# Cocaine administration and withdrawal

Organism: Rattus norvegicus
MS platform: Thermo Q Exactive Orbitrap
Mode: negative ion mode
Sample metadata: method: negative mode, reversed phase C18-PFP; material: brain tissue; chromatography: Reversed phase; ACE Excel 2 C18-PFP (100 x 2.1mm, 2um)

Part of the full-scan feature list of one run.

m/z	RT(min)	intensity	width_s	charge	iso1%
518.3	2.15	6.8e4	2	1	27
875.0	2.15	4.8e4	3	1	52
645.0	2.15	4.3e4	2	1	23
356.1	2.16	1.9e6	2	1	18
712.9	2.16	1.1e6	1	1	33
712.2	2.16	1.0e5	2	-	-
751.9	2.16	6.0e4	2	1	10
796.0	2.16	4.4e4	1	1	38
564.9	2.17	4.5e5	2	1	39
564.2	2.17	1.8e5	2	-	-
722.0	2.17	1.5e5	2	1	28
395.2	2.17	5.3e4	2	1	27
208.1	2.18	3.0e6	2	1	14
417.1	2.18	8.1e5	2	1	25
207.3	2.18	4.0e5	2	-	-
365.1	2.18	4.0e5	2	1	25
416.3	2.18	2.6e5	2	-	-
574.0	2.18	2.2e5	2	1	28
648.4	2.18	6.9e4	2	1	37
573.3	2.18	6.3e4	2	-	-
439.3	2.18	5.5e4	2	1	36
561.1	2.18	4.7e4	2	-	-
412.1	2.19	3.0e5	1	1	35
272.1	2.19	1.2e5	2	1	12
411.2	2.19	9.7e4	1	-	-
549.2	2.19	8.2e4	2	1	30
568.9	2.19	7.3e4	2	-	-
434.2	2.19	4.3e4	2	1	31
203.1	2.20	2.5e6	2	1	16
544.1	2.20	1.9e5	2	1	33
407.0	2.20	9.2e5	2	1	24
633.2	2.20	9.8e4	2	1	56
429.2	2.20	7.9e4	3	1	30
427.2	2.20	5.6e4	2	-	-
839.1	2.20	5.0e4	2	1	63
241.2	2.21	7.9e4	2	1	13
222.1	2.21	7.8e4	2	1	14
356.1	2.25	2.5e5	2	1	17
713.0	2.25	4.6e4	2	1	44
701.7	2.28	4.8e4	3	1	22
